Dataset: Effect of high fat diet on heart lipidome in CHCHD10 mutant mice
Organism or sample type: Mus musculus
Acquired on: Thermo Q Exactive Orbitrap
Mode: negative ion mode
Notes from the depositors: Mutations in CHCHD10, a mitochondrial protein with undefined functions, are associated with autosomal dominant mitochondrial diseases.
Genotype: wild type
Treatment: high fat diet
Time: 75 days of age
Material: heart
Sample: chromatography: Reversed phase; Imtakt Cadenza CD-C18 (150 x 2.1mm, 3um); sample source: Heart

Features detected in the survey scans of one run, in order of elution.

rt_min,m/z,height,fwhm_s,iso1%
18.81,814.5600,6.7e5,14,-
18.81,1261.8152,6.0e5,8,66
18.81,868.6057,3.6e5,14,71
18.81,842.5299,2.4e5,6,-
18.81,784.5132,2.2e5,6,-
18.81,851.5667,7.7e4,8,-
18.81,221.1543,7.5e4,10,-
18.83,593.5333,2.0e5,6,-
18.83,826.5637,1.4e5,6,-
18.83,754.5423,1.4e5,6,-
18.83,236.1051,8.6e4,15,-
18.85,851.5156,3.2e5,7,-
18.87,1183.7214,3.8e5,15,62
18.87,1492.0757,2.0e5,5,68
18.87,911.4672,2.0e5,14,-
18.87,1569.1076,1.6e5,6,-
18.89,896.4979,5.4e5,15,44
18.89,1543.0921,4.9e5,8,66
18.89,850.5011,4.9e5,15,-
18.89,1526.1148,4.7e5,11,99
18.89,766.9770,3.1e5,6,-
18.89,303.2328,2.3e5,9,-
18.89,954.6250,2.0e5,11,-
18.89,1266.9835,1.7e5,26,-
18.91,778.6145,5.0e5,11,-
18.91,216.2168,2.4e5,11,-
18.91,216.2113,1.3e5,13,-
18.91,283.2638,6.9e4,11,-
18.93,870.5767,4.8e5,11,-
18.93,768.0964,3.7e5,11,-
18.93,898.6003,2.4e5,10,-
18.95,1510.0869,3.5e5,9,-
18.95,851.5102,3.3e5,15,-
18.95,864.5160,3.1e5,17,-
18.95,953.4755,3.1e5,14,-
18.95,872.5746,2.2e5,21,-
18.97,766.6744,3.5e5,9,-
18.97,855.5527,1.3e5,9,-
18.97,215.4679,9.2e4,10,-
18.97,215.4635,6.6e4,13,-
18.97,220.4056,5.2e4,11,-
18.98,766.0014,3.3e5,9,-
18.98,220.1547,8.6e4,10,-
19.00,897.5962,5.2e5,15,-
19.00,796.5829,3.6e5,11,-
19.00,797.5829,2.9e5,9,-
19.00,953.6222,2.8e5,16,-
19.00,912.4675,1.8e5,11,-
19.02,834.6007,6.3e5,11,62
19.02,764.5262,5.9e5,5,62
19.02,860.5436,4.7e5,10,55
19.02,846.5730,4.7e5,21,-
19.02,1540.1319,2.8e5,7,89
19.02,828.5741,1.6e5,9,-
19.02,1262.8178,1.4e5,9,-
19.02,826.5630,1.3e5,7,-
19.02,1584.1031,1.3e5,6,-
19.02,954.4790,1.2e5,6,-
19.04,873.6003,4.1e5,10,53
19.04,821.6382,3.7e5,9,37
19.04,772.5924,1.5e5,8,-
19.06,219.0141,1.2e5,15,-
19.06,1261.8153,1.0e5,8,-
19.06,1566.9652,1.0e5,9,-
19.06,824.5837,1.0e5,6,-
19.08,902.5130,2.1e5,18,33
19.08,807.5839,1.0e5,10,-
19.10,858.5276,4.9e5,10,-
19.10,898.5801,2.1e5,9,-
19.10,771.5704,2.1e5,9,-
19.10,852.5767,1.4e5,14,-
19.10,1584.9354,1.4e5,7,87
19.10,729.5890,1.3e5,8,-
19.10,695.9947,1.1e5,13,-
19.10,1532.0691,1.0e5,6,-
19.10,699.5191,8.6e4,8,-
19.10,1133.7032,8.1e4,6,-
19.12,1555.1518,3.5e5,8,55
19.12,815.5988,2.4e5,7,-
19.12,1237.7474,1.1e5,6,-
19.14,592.5295,2.5e5,20,48
19.14,1570.1095,2.0e5,7,-
19.14,827.5138,1.7e5,5,-
19.14,841.6453,1.1e5,6,-
19.16,894.6236,3.5e5,9,66
19.16,873.6711,3.0e5,8,-
19.16,1280.0531,2.9e5,6,80
19.16,233.1543,1.2e5,25,-
19.16,864.5786,1.0e5,5,-
19.18,1586.1526,5.8e5,8,88
19.18,1540.0750,3.1e5,9,100
19.18,726.5453,1.3e5,13,-
19.20,1260.7523,1.7e5,11,-
19.20,567.5110,9.2e4,10,-
19.20,209.6803,6.8e4,10,-
19.21,818.5316,5.8e5,14,58
19.21,773.9769,4.4e5,8,48
19.21,1580.1096,3.2e5,5,-
19.21,775.1276,2.9e5,10,-
19.21,905.5056,2.7e5,11,-
19.21,1584.1328,2.1e5,9,115
19.21,210.3881,1.7e5,10,-
19.21,750.4744,1.7e5,8,-
19.21,822.5650,1.5e5,16,-
19.21,832.5000,1.2e5,13,-
19.21,209.6761,7.3e4,9,-
19.23,1572.0762,6.0e5,10,106
19.23,1560.1354,3.1e5,11,135
19.23,1494.0948,3.0e5,9,103
19.23,712.5275,3.0e5,13,69
19.23,922.4757,1.7e5,10,-
19.25,1558.9216,2.2e5,7,-
19.25,860.5232,2.0e5,9,-
19.25,840.5745,1.9e5,16,-
19.25,210.3829,1.5e5,9,-
19.25,283.2640,5.1e4,7,-
19.27,961.4788,4.4e5,8,57
19.27,858.5071,4.4e5,11,-
19.27,904.5063,4.3e5,14,-
19.27,961.6256,4.0e5,11,-
19.27,872.5200,2.6e5,11,-
19.27,919.4745,2.5e5,8,85
19.27,327.2329,1.5e5,8,-
19.29,634.8803,2.6e5,13,46
19.29,1259.7527,1.8e5,18,-
19.29,966.5712,1.7e5,7,-
19.29,874.4736,1.6e5,13,-
19.29,932.6375,1.4e5,9,-
19.31,859.5202,4.3e5,18,-
19.31,910.5235,2.4e5,11,-
19.31,1338.0737,2.3e5,7,-
19.31,1133.7068,2.0e5,8,-
19.31,725.5305,1.3e5,7,-
19.31,736.5290,1.0e5,12,-
19.33,676.5132,2.6e5,6,-
19.33,301.1655,9.5e4,10,-
19.33,723.5132,9.0e4,7,-
19.35,822.6019,3.4e5,7,-
19.35,562.5195,2.0e5,6,-
19.37,899.6131,6.5e5,8,54
19.37,598.4983,5.9e5,8,-
19.37,872.5946,4.4e5,10,65
19.37,817.6165,2.5e5,8,-
19.37,866.5887,2.2e5,30,43
19.37,1591.0892,1.8e5,7,-
19.37,1266.9853,1.3e5,5,-
19.39,823.6086,3.1e5,8,-
19.39,976.6444,1.5e5,9,-
19.39,828.5723,1.3e5,9,-
19.39,812.5421,1.2e5,7,-
19.39,1356.0846,1.1e5,8,-
19.39,689.0078,5.2e4,6,-
19.41,1561.1048,5.3e5,12,-
19.41,1266.8120,2.1e5,10,69
19.41,792.4354,2.0e5,9,-
19.41,810.5991,1.9e5,10,63
19.43,1536.0970,2.9e5,12,73
19.43,793.1319,1.9e5,9,-
19.43,848.6193,1.5e5,7,57
19.43,481.3322,1.0e5,10,-
19.44,876.5175,3.1e5,13,-
19.44,979.4876,2.1e5,9,-
19.44,850.5119,1.6e5,10,-
19.44,1297.8362,1.4e5,7,-
19.44,816.5559,1.3e5,12,-
19.44,1592.0972,1.2e5,10,-
19.44,906.5342,1.0e5,6,-
19.44,1583.0922,7.9e4,5,-
19.46,762.5436,6.6e5,10,46
19.46,922.5141,3.7e5,10,48
19.46,1265.8115,2.6e5,13,-
19.46,892.6052,2.4e5,12,-
19.46,890.5333,2.2e5,12,53
19.46,1578.1452,2.0e5,12,79
19.46,1548.1253,1.4e5,6,-
19.46,780.5876,1.2e5,10,-
19.46,236.1051,1.1e5,14,-
19.46,755.5675,9.1e4,8,-
19.46,294.1789,7.9e4,28,-
19.48,1560.1007,5.7e5,12,-
19.48,877.5294,4.2e5,10,46
19.48,1584.0992,2.5e5,10,97
19.48,1281.8442,2.3e5,9,73
19.48,979.6358,1.5e5,9,67
19.48,940.4851,1.2e5,9,-
19.48,997.5323,1.1e5,8,-
19.48,938.4871,1.0e5,6,-
19.48,837.6218,9.2e4,8,-
19.48,655.5152,8.3e4,12,-
19.50,908.6378,6.8e5,30,-
19.50,836.5445,5.6e5,9,-
19.50,928.5329,2.7e5,12,73
19.50,838.5570,1.9e5,16,-
19.50,839.5579,1.9e5,20,-
19.50,757.5578,1.6e5,13,-
19.50,910.6471,1.2e5,23,-
19.50,898.5816,9.0e4,5,-
19.50,831.5534,8.8e4,5,-
19.52,891.5980,4.2e5,9,-
19.52,730.5399,3.9e5,12,39
